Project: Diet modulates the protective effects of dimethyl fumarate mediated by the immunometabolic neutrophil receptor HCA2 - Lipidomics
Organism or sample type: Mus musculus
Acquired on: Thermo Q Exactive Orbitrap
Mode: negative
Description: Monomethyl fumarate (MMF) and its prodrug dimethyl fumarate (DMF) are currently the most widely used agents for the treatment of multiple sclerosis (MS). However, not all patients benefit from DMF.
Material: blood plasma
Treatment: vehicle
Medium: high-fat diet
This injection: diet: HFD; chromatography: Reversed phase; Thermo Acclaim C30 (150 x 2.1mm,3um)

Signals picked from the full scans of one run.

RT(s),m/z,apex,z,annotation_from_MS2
551,559.4730,1.1e6,1,
551,834.5646,9.5e5,1,
551,773.5340,8.9e5,-,
555,828.5764,2.0e8,1,
555,738.5086,2.4e7,1,PE 36:4; C41H74NO8P [M-H]-
555,768.5556,2.4e7,1,C43H80NO8P [M-H]-
555,822.5292,5.5e6,1,
555,2370.7059,3.7e6,1,
555,879.5952,3.6e6,-,
559,1612.1498,9.4e6,1,
559,896.5639,5.9e6,1,
559,1654.1241,2.9e6,1,
559,842.5902,1.9e6,1,
559,1680.1395,1.8e6,1,
559,2395.7152,1.3e6,1,
559,828.4948,1.3e6,-,
559,872.6023,9.6e5,1,
559,554.5153,9.5e5,-,
559,2437.6863,9.0e5,1,
562,764.5239,1.6e7,1,
562,835.5340,2.2e6,1,PI 34:1; C43H81O13P [M-H]-
562,964.5509,1.4e6,1,
562,864.5758,1.4e6,-,C48H83NO10P-
562,1722.1115,9.5e5,-,
562,1522.0842,9.3e5,1,
562,938.5368,9.2e5,1,
562,1548.0991,8.9e5,-,
565,780.5196,5.4e6,1,
565,761.5824,1.1e6,-,
569,865.5907,3.3e6,1,
569,1555.1640,2.1e6,1,
569,806.5337,1.4e6,-,
569,1649.1638,8.4e5,1,
572,797.6052,1.1e8,1,
572,737.5838,1.7e7,1,
572,796.5994,7.8e6,-,
572,714.5086,6.3e6,1,PE 34:2; C39H74NO8P [M-H]-
572,1605.1794,6.1e6,1,
572,920.5642,3.0e6,1,C48H84NNaO12P-
572,1636.1512,2.2e6,1,
572,1581.1796,2.2e6,1,
572,836.5825,1.7e6,1,
572,811.6196,1.2e6,-,
572,736.5773,1.0e6,-,
572,2390.7508,9.9e5,1,
576,885.5507,4.9e8,1,
576,852.5770,1.5e8,1,PC 38:5; C46H82NO8P [M+HCOO]-
576,1772.1045,1.7e7,1,
576,792.5556,1.6e7,1,
576,1693.1262,1.5e7,1,
576,1638.1537,1.0e7,1,
576,1669.1265,4.9e6,1,
576,1660.1535,3.5e6,1,
576,790.5628,2.1e6,1,
576,2579.6625,1.9e6,1,
576,2445.7214,1.8e6,1,
576,1761.1125,1.5e6,1,
576,1643.1088,1.5e6,1,
576,2500.6931,1.3e6,1,
576,2524.6944,1.1e6,1,
576,1706.1450,1.0e6,1,
576,2476.6924,9.7e5,1,
580,953.5380,8.3e6,1,
580,1794.0873,2.0e6,1,
580,1652.1169,1.1e6,1,
580,862.5964,1.1e6,1,C49H85NO9P-
580,985.4716,8.3e5,-,
583,878.5928,2.6e7,1,PC 40:6; C48H84NO8P [M+HCOO]-
583,810.5665,1.4e7,1,
583,740.5245,8.3e6,1,PE 36:3; C41H76NO8P [M-H]-
583,746.5140,8.1e6,1,
583,1719.1427,1.9e6,1,
583,750.5451,1.9e6,1,
583,819.5764,9.2e5,1,
583,1021.5242,9.2e5,1,
587,946.5795,1.4e6,1,C50H86NNaO12P-
587,756.5190,9.9e5,1,
590,840.5776,1.7e7,1,PC 37:4; C45H82NO8P [M+HCOO]-
590,772.5301,1.8e6,1,C45H75NO7P-
592,861.5511,6.4e7,1,
592,851.6301,1.0e7,1,
592,929.5388,4.4e6,1,C46H83NaO15P-
592,780.5561,1.7e6,1,
592,810.5304,1.7e6,1,
592,791.6077,1.5e6,1,
592,908.5642,1.2e6,1,C47H84NNaO12P-
592,919.6173,1.0e6,1,
595,997.5255,1.3e6,1,
599,764.5250,8.2e6,1,PE 38:5; C43H76NO8P [M-H]-
599,709.5533,6.8e6,1,
599,832.5130,1.2e6,1,
599,777.5401,8.9e5,-,
603,904.6089,1.5e6,1,C50H86NO8P [M+HCOO]-
606,812.5828,2.4e7,1,
606,786.5669,5.3e6,1,
606,752.5611,3.1e6,1,
606,880.5693,1.6e6,1,
606,726.5464,8.4e5,1,C41H78NO7P [M-H]-
610,816.5775,2.8e7,1,PC 35:2; C43H82NO8P [M+HCOO]-
610,838.5978,2.3e7,1,
610,756.5560,3.4e6,1,C42H80NO8P [M-H]-
610,790.5405,2.3e6,1,PE 40:6; C45H78NO8P [M-H]-
610,778.5781,2.2e6,1,
610,884.5645,2.0e6,-,C45H84NNaO12P-
610,906.5843,1.8e6,1,
610,843.5919,1.2e6,-,
610,806.5358,1.1e6,1,
610,952.5515,8.9e5,-,
613,473.4002,2.7e7,1,
613,854.5926,2.5e7,1,PC 38:4; C46H84NO8P [M+HCOO]-
613,722.5144,2.2e7,1,C41H74NO7P [M-H]-
613,519.4058,2.4e6,-,
613,922.5803,2.4e6,1,
613,790.5019,2.1e6,1,C42H74NNaO9P-
613,794.5714,2.0e6,1,C45H82NO8P [M-H]-
613,990.5678,9.4e5,1,
616,748.5299,4.5e6,1,C43H76NO7P [M-H]-
619,1014.5678,2.1e6,1,
619,1082.5553,8.7e5,-,
623,878.5931,8.2e7,1,PC 40:6; C48H84NO8P [M+HCOO]-
623,946.5801,6.1e6,1,
623,818.5766,5.8e6,1,
623,887.5657,4.5e6,1,PI 38:3; C47H85O13P [M-H]-
623,1712.1839,2.4e6,1,
623,911.5667,2.3e6,1,PI 40:5; C49H85O13P [M-H]-
623,773.5353,1.1e6,1,PG 36:2; C42H79O10P [M-H]-
623,1780.1710,1.0e6,1,
623,892.6083,9.0e5,1,
623,1609.1924,8.1e5,1,
626,778.5616,4.9e7,1,
626,775.5984,1.3e7,1,SM 36:1;O2; C41H83N2O6P [M+HCOO]-
626,718.5400,8.5e6,1,
626,788.5821,5.6e6,1,
626,715.5765,3.6e6,1,
626,582.5107,3.0e6,1,
626,846.5484,2.3e6,1,
626,1612.1500,2.1e6,1,
626,1452.8576,2.1e6,1,
626,536.5049,1.2e6,-,
626,864.6130,1.1e6,1,
626,877.6458,1.0e6,-,
626,1680.1397,9.7e5,1,
626,1512.1192,9.3e5,1,
626,728.5607,8.9e5,1,
626,914.5362,8.2e5,-,
630,824.5452,8.7e6,1,
630,1638.1671,2.0e6,1,
630,815.6004,1.5e6,-,
630,836.5820,1.3e6,1,
630,1606.1223,1.2e6,1,
633,698.5138,3.8e6,1,C39H74NO7P [M-H]-
633,1538.1357,3.2e6,1,
633,1426.8420,2.4e6,1,
633,866.5911,2.2e6,1,
637,804.5775,2.8e8,1,
637,744.5557,4.1e7,1,
637,1564.1523,2.5e7,1,
637,872.5642,9.4e6,1,
637,1632.1387,5.6e6,1,
637,2323.7207,4.0e6,1,
637,818.5939,2.8e6,-,
637,2391.7066,1.9e6,1,
637,940.5516,1.7e6,1,
637,1700.1271,1.7e6,1,
637,724.5297,1.5e6,1,C41H76NO7P [M-H]-
637,848.6030,1.3e6,1,
637,2394.7179,1.1e6,-,
637,794.5450,9.4e5,1,
637,766.5398,8.8e5,1,
641,1590.1671,4.4e6,1,
641,899.5668,1.8e6,1,PI 39:4; C48H85O13P [M-H]-
641,1658.1557,1.2e6,-,
641,2349.7344,9.1e5,1,
644,1614.1669,1.3e7,1,
644,1478.8725,4.8e6,1,
644,771.5749,2.6e6,-,
644,1682.1559,2.4e6,1,
644,827.6285,1.8e6,1,SM 40:3;O2; C45H87N2O6P [M+HCOO]-
644,898.5795,1.4e6,-,
644,2373.7352,1.1e6,-,
644,2399.7466,9.0e5,1,
648,880.6067,7.8e6,1,C48H86NO8P [M+HCOO]-
648,2423.7493,2.3e6,-,
648,2449.7651,1.7e6,1,
648,1690.2003,1.5e6,1,
651,854.5932,6.4e8,1,PC 38:4; C46H84NO8P [M+HCOO]-
651,1664.1849,7.6e7,1,
651,794.5713,6.0e7,1,
651,2473.7642,1.2e7,1,
651,868.6067,7.0e6,1,PC 38:4; C46H84NO8P [M+CH3COO]-
651,800.5460,3.9e6,1,
651,898.6185,2.6e6,1,C49H89NO11P-
651,844.5652,1.9e6,1,
651,790.5413,1.7e6,1,PE 40:6; C45H78NO8P [M-H]-
651,1678.2014,1.0e6,-,
654,922.5797,1.2e7,1,
654,1732.1706,6.0e6,1,
654,2541.7499,2.0e6,1,
654,864.6120,1.4e6,1,
658,832.5514,2.0e6,1,
658,1800.1577,1.5e6,1,
660,748.5300,4.1e6,1,C43H76NO7P [M-H]-
660,1452.8567,2.1e6,1,
660,1708.1710,2.0e6,1,
660,2518.7557,1.1e6,-,
664,1640.1829,1.5e7,1,
664,2425.7626,3.8e6,1,
664,853.6445,2.6e6,-,
664,716.5229,1.3e6,1,
664,887.5643,1.2e6,1,PI 38:3; C47H85O13P [M-H]-
667,830.5933,9.1e8,1,PC 36:2; C44H84NO8P [M+HCOO]-
667,1616.1835,1.3e8,1,
667,770.5710,1.0e8,1,
667,2401.7658,2.2e7,1,
667,898.5796,1.3e7,1,C46H86NNaO12P-
667,844.6065,8.5e6,1,
667,820.5630,2.1e6,1,
667,1630.1992,1.7e6,1,
667,266.9805,1.3e6,-,
667,771.5174,1.3e6,1,
667,774.5444,1.1e6,1,
667,267.0919,1.0e6,-,
667,1590.1693,1.0e6,-,
667,829.9614,9.4e5,2,
667,1615.9604,8.9e5,-,
667,266.8690,8.4e5,3,
670,874.6170,3.8e6,1,
670,830.7221,9.0e5,-,
672,2469.7500,2.7e6,1,
672,742.5389,2.0e6,1,
675,1684.1716,6.9e6,1,
678,1552.1316,4.6e6,1,
678,2337.7135,9.9e5,1,
681,766.5404,3.4e7,1,
681,1620.1122,8.1e5,1,
683,863.5656,4.6e6,1,PI 36:1; C45H85O13P [M-H]-
683,1752.1577,1.8e6,1,
683,834.5270,1.8e6,1,
683,834.5658,1.5e6,1,
683,1466.8730,1.2e6,1,
686,966.5675,3.4e6,1,
686,1820.1458,8.3e5,1,
689,808.5518,5.2e6,1,
689,1034.5558,1.6e6,1,
689,1102.5428,9.6e5,1,
693,471.3847,1.2e6,1,
693,1498.9007,8.5e5,1,
695,840.6137,4.0e6,1,
695,879.6618,9.4e5,-,
695,762.5673,8.4e5,1,
697,742.5407,2.6e7,1,
697,866.6295,3.2e6,1,
697,810.5281,2.7e6,1,
697,1440.8587,1.5e6,1,
697,868.6058,1.4e6,-,
697,1734.1887,9.4e5,1,
701,750.5453,2.5e6,1,
701,1578.1470,1.5e6,1,
701,1666.2012,1.4e6,1,
701,906.6240,1.3e6,1,C51H89NO10P-
701,788.5821,9.5e5,1,
703,880.6089,1.1e8,1,
703,948.5960,8.1e6,1,
703,820.5879,7.4e6,1,
703,1716.2166,4.0e6,1,
703,818.5935,3.3e6,1,
703,1692.2160,3.1e6,1,
703,1016.5838,2.4e6,1,
703,1784.2030,1.8e6,1,
703,1760.2026,1.4e6,1,
703,894.6235,1.1e6,1,
703,864.6137,9.4e5,1,
708,856.6091,4.2e7,1,PC 38:3; C46H86NO8P [M+HCOO]-
708,924.5963,3.2e6,1,C48H88NNaO12P-
708,796.5874,3.2e6,1,C45H84NO8P [M-H]-
711,774.5457,1.1e7,1,
711,784.5517,1.1e6,1,
711,842.5335,1.1e6,1,
711,1084.5710,1.0e6,-,
715,838.5988,2.5e6,1,
715,810.5669,2.0e6,1,
715,992.5837,1.3e6,1,
718,764.5832,3.8e6,1,
720,790.5993,1.1e7,1,
720,730.5778,1.4e6,1,C41H81NO7P-
720,1466.8759,8.8e5,1,
724,868.6099,7.0e6,1,PC 39:4; C47H86NO8P [M+HCOO]-
724,936.5979,1.1e6,1,C49H88NNaO12P-
724,752.5625,8.3e5,1,
729,792.5580,2.8e6,1,C45H80NO8P [M-H]-
731,700.5316,1.1e6,1,C39H76NO7P [M-H]-
734,776.5630,7.3e6,1,
734,844.5511,1.4e6,1,
740,834.5688,8.7e5,1,
743,840.6151,7.0e6,1,C46H86NO7P [M+HCOO]-
743,912.5974,1.7e6,1,C47H88NNaO12P-
747,1480.8922,2.8e7,1,
747,750.5465,2.6e7,1,C43H77NO7P-
747,844.6098,1.6e7,1,PC 37:2; C45H86NO8P [M+HCOO]-
747,882.6256,1.5e7,1,
747,818.5344,3.8e6,1,
747,1548.8784,2.7e6,1,
747,950.6134,1.6e6,1,
747,784.5883,1.4e6,1,
747,886.5213,1.2e6,1,
747,802.5626,1.2e6,1,
747,822.6041,8.5e5,1,
758,829.6473,3.9e6,1,SM 40:2;O2; C45H89N2O6P [M+HCOO]-
761,1454.8773,3.6e7,1,
761,1522.8633,4.0e6,1,
761,1455.3791,1.3e6,1,
761,1590.8501,1.2e6,1,
761,610.5432,1.1e6,1,
761,564.5374,8.2e5,1,
764,806.5940,1.9e7,1,
764,803.6304,3.5e6,1,SM 38:1;O2; C43H87N2O6P [M+HCOO]-
764,746.5724,2.4e6,1,
764,874.5812,1.9e6,1,
764,942.5693,1.1e6,1,
767,816.6148,2.2e6,1,
771,752.5610,1.1e7,1,
771,726.5458,5.4e6,1,C41H78NO7P [M-H]-
771,820.5494,1.3e6,1,
771,794.5716,8.3e5,1,C45H82NO8P [M-H]-
774,832.6091,9.9e7,1,
774,772.5869,1.0e7,1,C43H84NO8P [M-H]-
774,900.5961,8.3e6,1,
774,1620.2145,3.9e6,1,
774,1688.2033,2.0e6,1,
774,894.6226,8.4e5,1,
778,855.6604,3.3e7,1,SM 42:3;O2; C47H91N2O6P [M+HCOO]-
778,923.6487,4.2e6,1,C49H93N2NaO10P-
778,795.6386,4.0e6,1,
778,968.5836,3.2e6,1,
778,1643.2697,2.4e6,1,
778,1711.2566,1.4e6,1,
778,1756.1897,1.2e6,1,
778,971.6633,8.7e5,1,
778,1779.2428,8.4e5,1,
781,991.6358,1.7e6,1,
781,1059.6234,8.3e5,1,
784,1036.5716,1.8e6,1,
784,1104.5585,1.0e6,1,
787,908.6406,9.6e5,1,PC 42:5; C50H90NO8P [M+HCOO]-
793,1480.8914,1.6e6,1,
793,796.5502,8.6e5,1,
796,829.6477,8.2e6,1,SM 40:2;O2; C45H89N2O6P [M+HCOO]-
796,776.5627,4.7e6,1,C45H80NO7P [M-H]-
796,728.5625,4.2e6,1,
796,882.6261,2.9e6,1,
796,897.6351,1.6e6,1,
796,800.6293,1.4e6,1,
796,769.6250,1.3e6,1,
796,754.6227,8.7e5,1,C44H84NO8-
796,965.6227,8.2e5,1,
796,866.6308,8.1e5,1,
803,744.5584,3.1e6,1,
811,852.6614,3.4e6,1,C49H90NO10-
811,806.6553,1.6e6,1,C48H89NO8 [M-H]-
820,858.6271,6.6e6,1,PC 38:2; C46H88NO8P [M+HCOO]-
820,926.6150,1.2e6,1,
825,778.5790,2.5e6,1,
828,836.5847,1.6e6,1,
828,826.6454,1.4e6,1,
830,1468.8947,1.3e7,1,
830,843.6646,3.7e6,1,SM 41:2;O2; C46H91N2O6P [M+HCOO]-
830,1536.8811,2.1e6,1,
830,1604.8677,8.7e5,1,
830,780.6389,8.2e5,1,C46H87NO8 [M-H]-
833,842.6763,2.0e6,-,
833,888.6823,1.2e6,1,
845,816.6612,1.4e6,-,
848,817.6490,1.5e6,1,
853,802.5799,2.4e6,1,C47H82NO7P [M-H]-
853,846.6273,8.9e5,1,
856,838.6009,1.5e6,1,
866,529.4643,1.5e7,1,
866,780.5945,3.8e6,1,
873,843.6629,3.5e6,1,SM 41:2;O2; C46H91N2O6P [M+HCOO]-
873,846.6703,2.0e6,1,
873,800.6650,1.5e6,1,
873,728.5628,1.0e6,1,
876,804.5938,4.2e6,1,
876,872.5818,9.6e5,1,
885,778.5764,1.0e7,1,C45H82NO7P [M-H]-
885,846.5646,1.6e6,1,
885,1129.6254,1.5e6,1,
888,993.6509,4.7e6,1,
888,868.6439,2.8e6,1,
888,1061.6385,2.6e6,1,
888,1738.3377,2.0e6,1,
888,1806.3248,1.3e6,1,
891,857.6762,1.0e8,1,SM 42:2;O2; C47H93N2O6P [M+HCOO]-
891,1482.9045,4.3e7,1,
891,925.6636,1.4e7,1,C49H95N2NaO10P-
891,797.6536,1.3e7,1,
891,1670.3511,3.4e6,1,
891,1550.8909,3.3e6,1,
891,871.6936,1.0e6,1,
891,1170.2901,9.8e5,2,
